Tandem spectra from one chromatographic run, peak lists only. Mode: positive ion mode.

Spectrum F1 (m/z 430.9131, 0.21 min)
m/z;INTENSITY
80.9482;10.3
82.9444;9.9
90.9761;100.0
96.9209;4.5
98.9180;8.7
104.9915;18.2
120.0032;9.2
125.0199;5.8
134.0172;7.4
140.9032;6.0
158.9626;95.1
169.9849;12.3
172.9770;6.9
177.0264;4.7
177.0609;9.8
184.0906;7.6
191.0382;61.6
191.0766;31.3
192.0791;4.5
199.9905;6.4
200.0362;7.7
206.8948;5.0
216.9213;7.8
219.0849;6.3
226.9510;44.9
240.9674;9.1
251.1220;4.8
306.9793;6.5

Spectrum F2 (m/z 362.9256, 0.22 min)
m/z;INTENSITY
90.9764;18.1
96.9210;6.2
98.9191;3.1
104.9922;28.0
125.0192;38.8
140.0669;3.3
158.9637;14.8
169.9838;5.9
172.9789;3.9
177.0259;5.0
177.0632;3.6
184.0937;100.0
185.0968;5.3
191.0395;28.8
191.0758;16.9
203.0460;3.0
214.0051;6.1
219.9415;4.3
226.9510;4.8

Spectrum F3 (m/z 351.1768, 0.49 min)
m/z;INTENSITY
103.0535;3.5
109.0992;4.2
120.0798;100.0
121.0824;14.5
123.0779;3.4
123.1174;3.9
131.0456;4.0
139.0714;4.0
149.0615;6.8
166.0860;60.4
188.0693;3.5
195.0974;4.4
293.1471;3.4
351.1797;4.4

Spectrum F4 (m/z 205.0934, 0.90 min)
m/z;INTENSITY
91.0547;9.1
115.0537;29.3
116.0591;4.0
117.0560;18.9
118.0644;100.0
119.0678;3.8
128.0480;3.6
130.0647;15.3
131.0690;4.5
132.0807;22.7
142.0633;25.2
143.0722;35.2
144.0795;26.3
145.0841;3.9
146.0591;87.6
147.0625;8.3
155.0587;3.7
159.0908;15.1
170.0594;23.5
188.0685;9.7

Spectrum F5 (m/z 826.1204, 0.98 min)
m/z;INTENSITY
188.0688;32.0
189.0706;5.0
205.0941;15.8
209.0789;5.4
622.0289;100.0
623.0333;17.1

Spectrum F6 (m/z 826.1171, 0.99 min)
m/z;INTENSITY
146.0590;3.2
188.0696;33.9
189.0724;3.7
205.0963;13.6
209.0763;3.5
622.0282;100.0
623.0376;13.7
644.0123;3.1

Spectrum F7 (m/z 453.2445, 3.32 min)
m/z;INTENSITY
72.0800;8.6
86.0953;27.8
102.0556;5.1
120.0802;100.0
121.0836;10.2
129.0992;11.0
158.0922;8.9
173.0944;5.7
175.1179;19.8
179.1025;5.0
195.1021;5.0
208.1025;5.4
215.1151;6.0
233.1635;30.8
243.1427;8.2
253.1370;6.0
255.1096;5.7
257.1608;10.3
261.1596;17.8
267.1188;10.9
295.1172;5.9
301.1129;6.0
314.1825;6.4
371.2033;5.7
372.1520;7.5
388.2370;5.3
428.2263;10.4
445.2499;26.0

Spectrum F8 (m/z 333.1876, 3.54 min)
m/z;INTENSITY
123.0403;4.2
123.0795;6.0
185.0116;5.1
331.1852;4.2
333.1869;100.0

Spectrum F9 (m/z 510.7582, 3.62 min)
m/z;INTENSITY
86.0954;10.4
120.0803;24.6
129.1022;5.0
130.0657;7.8
157.0969;4.9
158.0926;4.3
172.0732;5.8
173.0885;6.2
175.0846;9.9
175.1196;9.9
185.1280;7.5
190.0862;6.3
217.0958;6.3
218.0797;4.4
235.1065;100.0
236.1087;11.4
243.1416;8.4
255.1085;5.4
263.1019;30.9
264.1059;4.8
265.1039;7.0
267.1181;6.8
271.1417;4.7
301.1200;4.4
354.1748;4.4
372.1881;4.8
445.2511;21.2
446.2512;4.7

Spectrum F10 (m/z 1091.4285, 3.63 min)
m/z;INTENSITY
230.0770;8.6
244.0899;10.4
354.1739;8.4
359.1209;10.1
373.1398;7.9
382.1722;18.0
480.1676;7.6
481.1893;7.9
497.1984;30.4
566.2225;9.6
583.2566;7.8
594.2175;10.4
595.2307;13.0
602.2041;8.2
611.2454;24.0
612.2337;7.6
740.2847;100.0
741.2851;37.0
742.2897;7.7
824.3144;11.2
852.2977;24.6
869.3280;33.8
870.3292;14.5
909.3232;11.1
926.3426;15.3
1073.4240;11.5
1074.4116;15.6
1091.4255;18.8

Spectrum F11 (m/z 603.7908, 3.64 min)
m/z;INTENSITY
88.0390;11.5
120.0802;100.0
121.0825;15.8
129.1016;8.4
141.0658;11.1
159.0759;9.9
169.0592;35.2
175.1180;30.4
233.1637;10.4
235.1056;21.8
243.1449;15.7
256.0934;9.3
271.1355;8.8
284.0868;47.0
285.0903;8.3
302.0971;43.7
303.0985;9.1
314.1792;13.4
320.1243;9.9
370.1598;11.2
403.1602;29.6
421.1721;18.0
428.2268;11.3
431.1543;14.5
445.2527;55.7
446.2559;10.8
574.2950;53.9
575.2986;17.3

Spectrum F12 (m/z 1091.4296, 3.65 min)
m/z;INTENSITY
244.0936;15.3
352.1395;8.7
373.1397;12.8
382.1729;28.4
474.1557;9.2
480.1753;9.5
497.1993;32.4
528.1622;8.7
567.2281;10.3
595.2369;10.3
611.2438;39.0
612.2430;14.0
695.2644;13.0
723.2601;12.6
740.2863;100.0
741.2842;51.8
742.2660;10.3
825.3103;8.8
826.3134;9.2
852.3056;32.5
853.3018;16.9
869.3312;35.1
870.3206;15.9
909.3378;9.6
926.3563;11.3
1073.4182;14.5
1074.3938;13.2
1091.4305;16.8

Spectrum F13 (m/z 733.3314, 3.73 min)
m/z;INTENSITY
102.0536;11.2
120.0805;21.6
159.0758;15.8
175.0704;18.8
175.1193;12.9
185.0542;42.6
187.0695;29.0
203.0659;21.0
242.0777;43.9
244.0909;21.2
256.0921;11.1
260.0878;12.0
284.0850;9.1
320.1269;10.1
341.1103;14.4
359.1161;12.7
388.2272;13.3
389.1324;27.4
428.1438;11.2
445.2507;63.2
446.1541;11.1
446.2540;16.0
543.1710;9.7
561.1798;11.0
574.2945;42.0
645.3327;100.0
646.3358;34.5
708.2452;10.8

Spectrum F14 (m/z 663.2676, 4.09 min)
m/z;INTENSITY
120.0800;100.0
121.0840;9.4
214.1185;3.1
235.1086;4.0
253.1175;18.4
268.1293;4.4
329.1598;3.7
337.1534;4.7
382.1697;7.7
497.1965;13.0
594.2173;4.3
611.2414;7.4

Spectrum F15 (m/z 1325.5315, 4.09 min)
m/z;INTENSITY
382.1739;12.1
497.2007;23.6
586.2508;18.8
594.2159;10.0
611.2407;34.1
612.2388;14.1
723.2608;14.4
740.2860;100.0
741.2850;35.7
742.2919;10.3
852.3093;20.1
853.2999;9.5
869.3258;31.8
870.3278;19.8
908.3364;8.8
909.3224;14.6
910.3107;9.1
926.3522;48.7
927.3518;15.0
1045.4293;22.8
1046.4149;10.6
1056.4012;10.2
1073.4204;58.7
1074.4187;31.4
1220.4830;21.8
1221.4808;16.2
1308.5096;8.6
1325.5231;10.1

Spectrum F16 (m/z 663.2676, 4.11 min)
m/z;INTENSITY
102.0535;6.6
106.0481;8.3
120.0801;100.0
121.0823;6.2
123.0410;11.9
169.0579;5.4
197.0760;7.2
209.0804;6.8
211.0977;5.0
214.1224;5.0
230.0775;6.7
237.1128;4.9
240.1327;7.2
253.1164;20.0
255.1207;6.3
295.1217;4.9
311.1494;4.8
329.1540;9.9
337.1494;10.5
344.1183;5.6
355.1737;4.4
357.1458;5.5
379.1733;4.4
382.1669;5.3
399.1998;5.2
403.2064;5.0
497.1989;6.6
611.2330;4.7

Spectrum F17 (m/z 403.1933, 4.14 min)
m/z;INTENSITY
121.0625;41.5
123.0413;100.0
123.0806;70.8
137.0611;51.1
137.0949;58.5
153.0893;39.7
167.0686;35.6
175.0224;35.2
181.0829;37.4
197.0783;75.8
255.1174;89.1

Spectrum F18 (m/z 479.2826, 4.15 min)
m/z;INTENSITY
109.0636;3.3
163.0700;2.8
169.0817;2.8
177.0888;2.2
181.0822;3.4
197.0768;4.7
209.0783;4.0
223.0993;3.6
237.1098;2.7
251.1338;2.3
267.1198;3.3
331.0067;2.9
477.2668;10.4
479.2813;100.0

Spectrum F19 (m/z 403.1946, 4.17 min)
m/z;INTENSITY
97.0647;52.9
123.0410;43.9
123.0784;95.4
139.0040;33.6
165.0507;48.6
181.0758;51.4
183.0675;43.6
195.0993;42.9
197.0795;98.9
211.0628;32.1
239.0902;34.3
255.1155;100.0
271.1122;33.6
329.1532;54.6

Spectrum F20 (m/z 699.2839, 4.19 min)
m/z;INTENSITY
120.0799;100.0
121.0832;13.3
159.0755;9.1
177.0860;63.9
183.0672;6.5
207.1135;15.2
216.1001;5.8
217.0956;9.0
235.1054;10.7
240.1329;23.9
244.0912;8.0
267.1503;5.8
268.1258;10.7
306.1445;10.0
324.1543;17.7
327.0927;8.8
334.1418;5.0
337.1525;16.2
345.1039;10.6
354.1721;5.6
373.1341;6.2
382.1696;9.9
383.1680;6.3
397.1825;5.6
399.1980;5.3
413.1377;8.0
497.2029;7.0
594.2276;5.4

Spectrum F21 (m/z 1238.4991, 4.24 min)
m/z;INTENSITY
244.0913;9.9
373.1369;12.9
382.1714;18.8
430.1561;11.4
497.2003;31.5
499.2158;9.4
594.2170;9.5
611.2411;33.3
612.2404;14.6
628.2623;8.2
723.2637;15.8
740.2853;100.0
741.2864;42.1
742.2939;16.0
852.3021;23.4
853.3081;10.1
869.3292;42.6
870.3270;17.7
909.3239;26.1
910.3259;9.1
926.3481;40.5
927.3538;21.8
1045.4199;12.2
1073.4181;39.1
1074.4238;26.5
1075.4279;9.8
1221.4846;9.5
1238.4993;11.5

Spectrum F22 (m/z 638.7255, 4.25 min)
m/z;INTENSITY
87.0546;5.3
120.0803;100.0
123.0423;5.2
166.0867;10.3
240.1338;5.4
255.1178;6.0
325.0968;18.2
329.1616;5.3
337.1522;8.9
369.1443;6.6
376.1225;13.7
437.1155;5.4
437.1488;5.9
440.1399;11.0
454.1383;16.6
463.1566;5.2
482.6536;6.7
483.1506;10.0
491.6574;12.5
492.1614;5.5
542.1888;7.8
542.6920;6.4
556.6830;8.8
565.1912;35.7
565.6932;19.2
616.1821;8.1
616.2173;7.1
638.7257;57.6

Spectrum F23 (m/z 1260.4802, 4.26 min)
m/z;INTENSITY
567.1782;1.1
611.2418;3.0
740.2844;2.4
763.2536;1.3
764.2861;3.0
765.2722;1.9
852.3024;1.1
870.3452;1.1
891.3048;1.6
909.3206;1.5
1096.4215;1.1
1113.4014;1.8
1244.4508;1.3
1260.4833;100.0

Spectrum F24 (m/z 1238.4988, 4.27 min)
m/z;INTENSITY
244.0948;9.9
373.1354;14.7
382.1711;22.0
488.1625;8.0
497.1995;26.7
498.2000;10.0
566.2278;9.1
594.2200;8.8
611.2433;31.6
612.2436;12.1
628.2667;9.2
723.2576;9.3
740.2861;100.0
741.2861;43.2
742.3027;13.8
852.3086;18.8
853.2999;12.6
869.3265;41.4
870.3250;17.6
909.3225;24.1
910.3350;8.7
926.3479;30.6
927.3435;21.3
1045.4222;9.0
1046.4209;9.6
1073.4208;36.0
1074.4224;23.1
1075.4202;8.1

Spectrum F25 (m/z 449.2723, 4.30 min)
m/z;INTENSITY
97.0623;1.9
123.0438;2.7
123.0791;1.9
157.0174;1.4
169.0838;3.7
209.0790;3.5
251.1310;1.3
281.1324;2.4
293.1031;1.3
447.2567;11.1
449.2719;100.0

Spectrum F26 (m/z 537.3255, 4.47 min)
m/z;INTENSITY
116.9841;2.0
123.0408;4.1
123.0792;2.4
137.0946;2.2
171.1019;2.1
179.1032;3.6
181.0874;2.9
193.0534;2.0
195.0304;3.3
195.0986;2.3
197.0774;6.5
223.0919;2.2
249.1107;2.2
255.1187;4.4
265.1101;3.4
267.1150;4.7
279.1170;6.6
281.1435;3.3
285.1333;2.4
295.1138;2.2
297.1271;3.2
323.1436;3.0
324.1443;2.2
535.3047;10.9
537.3251;100.0

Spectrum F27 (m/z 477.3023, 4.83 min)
m/z;INTENSITY
97.0650;6.2
123.0433;3.7
123.0781;5.5
137.0566;9.6
139.0715;4.7
153.0199;3.7
153.0488;2.9
157.0166;3.2
169.0855;4.9
172.9878;3.5
179.1059;2.6
181.0814;5.4
183.0603;3.1
186.9699;2.9
193.0824;3.0
197.0785;3.5
209.0815;3.6
213.1080;2.8
223.0613;4.6
227.1236;4.7
253.1023;3.0
253.1401;3.4
269.1321;2.8
271.1172;4.4
277.1095;2.5
295.1159;3.0
475.2940;11.3
477.3028;100.0

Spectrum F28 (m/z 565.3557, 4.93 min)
m/z;INTENSITY
121.0630;1.7
123.0412;2.9
137.0568;3.8
139.0077;1.6
179.0690;1.9
181.0837;3.7
193.0838;2.3
197.0762;3.4
209.0758;3.4
211.0917;2.4
237.1093;1.8
239.0878;1.4
251.0843;2.5
251.1292;1.8
253.1123;2.0
265.1037;1.8
267.0769;1.6
267.1184;1.8
279.1207;2.8
281.0985;1.6
293.1332;2.0
295.1162;1.6
295.1564;2.0
309.1344;1.7
321.1686;2.1
323.1422;2.6
563.3420;12.6
565.3571;100.0

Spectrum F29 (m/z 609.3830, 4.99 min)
m/z;INTENSITY
123.0404;7.4
123.0784;2.8
137.0565;4.1
169.0843;3.9
181.0834;5.5
193.0817;2.0
195.0995;3.1
197.0774;5.5
209.0782;6.1
211.0935;2.8
223.0970;1.9
237.1085;3.3
251.1275;2.5
255.1178;3.5
267.1206;3.4
281.1357;2.9
285.1328;2.5
291.1230;2.7
295.1140;3.4
295.1575;2.4
309.1678;2.0
345.1541;2.2
365.1608;2.8
365.1991;2.4
369.1857;2.1
381.1920;2.4
607.3669;17.6
609.3830;100.0

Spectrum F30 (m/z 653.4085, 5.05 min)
m/z;INTENSITY
123.0406;4.8
133.0845;3.0
137.0555;4.5
153.0212;2.8
195.0991;5.3
197.0487;2.6
197.0756;6.6
207.0976;5.2
209.0776;5.9
211.0942;5.2
223.0929;4.6
237.1060;4.2
239.0925;3.6
251.1241;2.7
279.1158;3.0
291.1185;3.1
307.1437;3.1
311.1463;3.3
329.1578;3.5
345.1591;3.1
351.1696;3.6
353.1551;3.3
365.1852;3.1
381.1831;3.5
385.1822;3.5
397.1782;3.3
651.3914;18.2
653.4117;100.0

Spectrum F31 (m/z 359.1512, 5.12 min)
m/z;INTENSITY
91.0538;100.0
97.0642;25.3
101.0619;5.9
105.0327;11.2
111.0765;5.7
115.0712;5.8
121.0645;9.4
121.0997;9.4
123.0797;17.2
129.0692;5.4
139.0056;17.4
139.0737;6.4
153.0809;6.6
159.1167;5.7
161.0951;8.7
169.0869;5.8
179.0690;7.1
197.0767;9.4
209.0753;5.7
215.1172;7.0
229.1064;6.0
357.0831;6.0

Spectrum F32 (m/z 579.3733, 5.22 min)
m/z;INTENSITY
97.0637;4.2
99.0445;5.4
109.0645;5.7
115.0747;3.7
123.0414;6.8
123.0812;4.1
137.0551;4.2
151.0737;3.2
153.0229;2.7
163.0723;3.2
171.0317;5.5
181.0830;5.6
195.0963;4.0
209.0802;5.4
211.0933;3.4
237.1067;3.2
253.1386;3.8
267.1212;6.5
269.1371;2.7
279.1182;3.8
283.1168;2.6
295.1135;4.0
309.1363;2.7
309.1674;4.7
323.1477;5.2
369.1868;3.0
577.3586;14.8
579.3721;100.0

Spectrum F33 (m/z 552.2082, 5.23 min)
m/z;INTENSITY
123.0426;7.2
131.0851;21.2
132.0882;3.9
154.0622;15.0
169.0851;10.6
177.0951;3.2
179.0659;3.1
193.0841;3.5
195.0655;100.0
196.0671;12.9
197.0760;8.0
198.0526;5.3
209.0785;3.8
211.0914;4.0
213.0749;28.7
223.0930;3.8
267.1239;3.5
295.1508;3.6
343.1535;5.3
549.3326;5.4
550.3336;3.7

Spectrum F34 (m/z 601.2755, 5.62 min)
m/z;INTENSITY
97.0640;13.4
123.0404;16.8
137.0558;16.9
139.0773;9.5
169.0839;9.9
195.0992;14.7
197.0756;13.1
209.0770;23.2
211.0891;9.8
221.1171;10.3
223.0935;14.6
237.1075;10.3
251.1254;9.4
253.1404;12.9
255.1216;8.9
267.1198;11.7
271.1158;13.5
283.1159;8.4
285.1227;15.7
295.1177;8.5
295.1491;10.1
296.1171;10.1
299.1400;100.0
300.1455;14.5
323.1463;8.4
327.1450;8.6
329.1586;11.1
599.2996;8.8

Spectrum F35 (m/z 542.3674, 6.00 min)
m/z;INTENSITY
89.0595;56.3
111.0821;34.9
123.0406;100.0
123.0796;41.5
133.0855;50.9
137.0571;46.4
151.0754;32.0
153.0512;28.4
179.0654;33.9
181.0845;55.1
193.0846;50.9
197.0800;65.1
203.1022;29.7
207.1008;31.8
209.0787;72.9
221.0796;29.0
223.0936;35.2
237.1105;58.7
253.1096;38.5
253.1423;41.5
255.1217;37.5
267.1221;50.2
269.1355;30.5
283.1167;39.6
295.1194;31.2
311.1446;30.1
335.1833;46.6
539.3274;53.2

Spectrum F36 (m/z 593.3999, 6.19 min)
m/z;INTENSITY
89.0600;45.2
95.0861;31.5
101.0603;42.5
123.0436;100.0
123.0800;76.7
125.0583;34.6
133.0865;57.9
136.0497;29.9
137.0561;67.5
139.0744;35.0
147.1006;40.9
169.0866;37.6
179.0690;49.3
179.1062;37.4
181.0839;46.2
191.0733;32.1
195.0992;46.2
237.1104;35.0
255.1249;42.3
265.1078;35.4
265.1449;30.9
283.1187;35.4
293.1356;33.1
295.1496;35.4
307.1533;34.6
329.1538;47.9
351.1837;31.3
591.3132;65.0

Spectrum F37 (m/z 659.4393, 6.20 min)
m/z;INTENSITY
97.0657;36.8
113.0601;29.9
123.0407;91.6
123.0816;63.6
133.0852;73.9
137.0558;37.9
163.0740;44.8
181.0840;82.8
193.0839;31.8
195.1015;52.9
197.0805;48.5
209.0813;100.0
223.0943;62.8
237.1118;79.5
239.0902;42.1
251.0910;31.2
253.1044;65.1
255.1219;71.2
267.1198;30.6
269.1325;32.0
295.1549;31.8
311.1458;41.4
313.1707;43.5
323.1472;54.8
329.1580;32.8
385.1833;34.5
415.1940;36.6
656.4062;31.0

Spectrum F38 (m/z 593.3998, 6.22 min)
m/z;INTENSITY
89.0591;64.7
97.0670;43.8
99.0453;51.5
101.0602;34.4
109.0667;37.9
123.0404;56.8
123.0798;80.9
133.0844;100.0
137.0588;72.8
139.0053;41.9
147.1024;60.1
177.0903;41.4
181.0824;57.4
195.0975;47.4
197.0777;68.4
209.0768;77.6
221.1205;43.0
235.1289;40.6
237.1114;68.8
255.1216;57.4
277.1426;35.3
293.1377;41.4
295.1177;55.9
313.1637;35.3
329.1540;35.5
335.2229;44.3
337.1562;35.5
591.2987;34.4

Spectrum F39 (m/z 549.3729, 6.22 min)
m/z;INTENSITY
89.0603;67.1
97.0634;25.6
99.0437;39.1
103.0763;45.0
115.0737;30.9
123.0415;100.0
123.0811;56.3
133.0856;69.8
137.0571;27.8
139.0066;29.1
141.0911;25.4
144.0640;23.7
147.0993;35.2
157.0879;33.1
161.1175;23.5
169.0874;31.7
179.0673;25.0
181.0833;28.2
193.0853;28.5
197.0793;33.1
233.1146;30.0
237.1100;30.8
255.1222;32.2
269.1380;29.6
295.1186;24.8
295.1597;31.7
379.1728;24.6
547.3459;23.2

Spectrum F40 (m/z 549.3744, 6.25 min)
m/z;INTENSITY
89.0603;72.9
97.0659;69.8
101.0587;56.3
103.0759;44.0
111.0818;32.6
123.0422;69.0
123.0803;100.0
133.0878;55.7
137.0595;48.4
137.0956;32.0
139.0063;36.7
179.0728;43.5
181.0845;46.1
191.0682;34.1
193.0831;42.5
195.1001;32.0
197.0780;62.8
209.0798;64.6
211.0920;60.4
212.0993;41.2
255.1185;62.0
267.1209;36.7
269.1310;44.0
271.1175;33.1
279.1283;42.5
291.1253;33.1
295.1576;79.7
547.3418;33.9

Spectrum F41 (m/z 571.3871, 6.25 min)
m/z;INTENSITY
97.0652;28.2
123.0415;100.0
137.0571;28.8
139.0726;30.2
147.1031;31.8
163.0735;24.6
177.0912;23.6
181.0837;71.7
183.0615;22.7
193.0849;28.0
195.0987;33.1
197.0810;68.1
207.1007;23.1
209.0795;59.6
223.0992;37.7
237.1086;38.4
249.1093;23.5
251.0914;28.2
251.1292;24.9
253.1398;27.7
255.1217;34.1
295.1530;34.6
311.1479;30.2
311.1876;28.4
313.1604;33.6
325.1639;24.9
329.1595;30.8
569.3006;37.7

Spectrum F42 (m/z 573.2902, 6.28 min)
m/z;INTENSITY
123.0411;48.2
123.0798;28.5
125.0603;14.4
133.0867;14.8
137.0575;23.3
137.0954;14.1
139.0756;13.3
177.0877;19.7
181.0805;24.1
195.1031;15.5
197.0805;36.4
207.1040;14.2
209.0793;26.3
237.1124;13.7
239.0892;12.1
253.1105;14.7
253.1428;20.8
255.1204;26.0
267.1213;15.4
269.1369;14.5
279.1230;12.6
281.1370;15.9
297.1354;12.2
311.1426;12.2
325.1285;13.0
369.1920;12.5
571.3571;100.0
573.2933;14.2

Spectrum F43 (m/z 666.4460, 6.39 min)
m/z;INTENSITY
89.0607;45.6
97.0649;43.7
103.0753;32.0
111.0434;32.2
123.0405;69.3
123.0798;35.8
133.0858;81.5
137.0576;44.1
147.1016;54.4
177.0916;32.6
177.1138;40.5
181.0846;77.8
193.0845;32.4
195.1003;45.8
197.0794;100.0
207.0977;31.4
209.0759;61.0
223.0927;30.5
237.1086;54.8
251.1296;41.6
253.1048;34.5
255.1198;61.6
293.1727;30.9
295.1505;36.5
321.1715;34.6
345.1556;45.8
367.1753;31.4
437.2025;42.4

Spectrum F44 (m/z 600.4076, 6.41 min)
m/z;INTENSITY
89.0604;60.2
97.0638;34.4
123.0401;100.0
133.0861;64.2
137.0577;67.9
137.0969;26.0
139.0730;32.1
147.1008;32.6
149.0584;27.5
169.0855;28.0
177.1113;27.6
181.0837;47.1
191.1026;33.4
197.0786;40.7
209.0766;28.1
209.1178;30.0
237.1101;56.2
251.1272;28.9
253.1057;32.4
255.1193;47.8
267.1223;41.8
281.1023;33.1
293.1350;28.9
295.1238;41.8
323.1458;28.0
329.1606;39.0
341.1574;46.8
353.1614;27.3

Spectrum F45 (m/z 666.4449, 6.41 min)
m/z;INTENSITY
89.0614;63.3
97.0650;32.5
101.0597;39.5
123.0416;87.1
123.0813;45.3
133.0853;100.0
137.0575;73.6
147.1019;44.3
165.0913;34.2
181.0835;37.1
193.0831;56.7
195.0987;45.5
197.0786;61.4
209.0798;62.9
223.0939;30.4
237.1126;29.9
251.0930;33.8
251.1233;45.8
255.1189;32.9
267.1208;47.5
295.1503;37.6
309.1330;29.1
329.1549;36.7
335.1825;30.0
341.1624;50.0
359.1715;33.5
369.1877;29.1
663.3273;28.5

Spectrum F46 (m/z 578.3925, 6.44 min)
m/z;INTENSITY
89.0592;78.9
103.0740;52.1
113.0584;50.9
121.0630;36.0
123.0419;100.0
123.0804;88.8
133.0851;68.4
135.0791;28.0
137.0579;29.4
139.0062;32.4
139.0750;34.8
147.1015;44.5
165.0908;30.6
179.0680;36.6
179.1056;38.4
182.0854;37.0
197.0798;41.9
198.0797;28.2
209.0802;62.6
211.0955;28.0
223.0926;32.8
237.1104;40.8
267.1209;28.0
271.1119;42.6
277.1402;32.4
279.1222;29.0
329.1635;45.7
337.1639;28.6

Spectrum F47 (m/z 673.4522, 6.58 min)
m/z;INTENSITY
89.0598;10.6
103.0745;11.5
123.0410;29.1
133.0857;46.9
137.0571;19.9
139.0739;15.5
147.1003;23.4
161.1156;10.1
179.1041;11.9
181.0845;34.5
184.0734;100.0
185.0763;12.8
193.0870;11.6
195.1000;12.5
197.0782;37.2
209.0798;22.2
223.0940;11.6
237.1123;30.3
251.1292;12.5
253.1022;27.2
295.1531;9.9
311.1477;18.4
329.1538;22.0
341.1551;12.5
357.1518;14.3
369.1902;10.6
671.3333;12.2
671.4021;15.0

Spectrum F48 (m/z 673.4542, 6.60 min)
m/z;INTENSITY
89.0588;32.6
97.0641;14.0
123.0409;53.4
123.0805;25.1
133.0850;27.0
137.0564;18.8
147.1027;19.5
181.0848;31.8
184.0727;100.0
193.0829;11.3
195.0990;20.6
197.0780;25.2
209.0778;29.8
221.1141;16.2
223.0955;20.1
235.1362;13.4
237.1112;20.1
251.1294;14.7
253.1044;22.3
255.1211;27.8
269.1354;11.8
271.1170;11.4
311.1457;17.2
313.1601;20.3
329.1585;21.1
339.1434;11.1
369.1896;13.1
403.1987;14.5

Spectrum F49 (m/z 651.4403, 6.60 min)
m/z;INTENSITY
89.0591;100.0
97.0660;58.0
103.0732;54.1
111.0814;38.6
123.0413;83.3
123.0813;44.3
131.0714;43.8
133.0856;98.8
137.0568;92.9
137.0960;41.3
139.0744;47.5
147.1028;75.3
163.0746;38.8
165.1003;38.4
177.1101;38.1
195.1016;62.3
197.0786;98.2
209.0824;71.7
223.0942;44.5
253.0759;39.0
255.1198;49.1
293.1378;40.9
295.1481;45.9
309.1308;55.9
323.1451;57.7
337.1604;51.8
345.1507;43.1
351.1790;44.5

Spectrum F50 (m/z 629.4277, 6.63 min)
m/z;INTENSITY
89.0596;50.0
97.0651;49.1
103.0755;40.4
113.0598;42.7
123.0425;98.5
123.0810;62.8
133.0854;100.0
137.0581;89.7
147.1014;58.9
181.0826;28.4
195.1000;45.0
197.0795;69.7
209.0788;65.1
209.1154;27.2
211.0926;33.2
221.1132;27.7
223.0960;35.6
237.1089;49.1
253.1034;30.0
255.1245;39.2
267.1204;39.4
285.1325;25.3
295.1172;31.8
295.1599;35.5
313.1583;53.4
323.1474;25.9
325.1634;29.6
329.1575;58.3

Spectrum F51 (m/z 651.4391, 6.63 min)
m/z;INTENSITY
89.0603;51.9
97.0641;61.9
101.0592;46.7
115.0761;34.6
121.0631;33.4
123.0422;83.2
123.0797;42.4
133.0855;57.0
137.0574;55.8
137.0973;39.6
147.1017;100.0
179.0667;39.6
179.1057;44.3
183.0632;37.7
195.1012;35.9
197.0819;49.2
207.0981;39.4
209.0782;58.6
251.1244;39.2
255.1218;51.2
291.1215;35.3
295.1543;43.0
329.1609;52.1
337.1638;33.6
339.1399;35.0
339.1814;35.7
365.1934;43.1
381.1849;44.7

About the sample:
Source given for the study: Homo sapiens
MS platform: maXis
Method: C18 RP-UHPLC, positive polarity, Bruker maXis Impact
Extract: ethanol
Study: CIAO C18-LC-MS/MS Positive Polarity
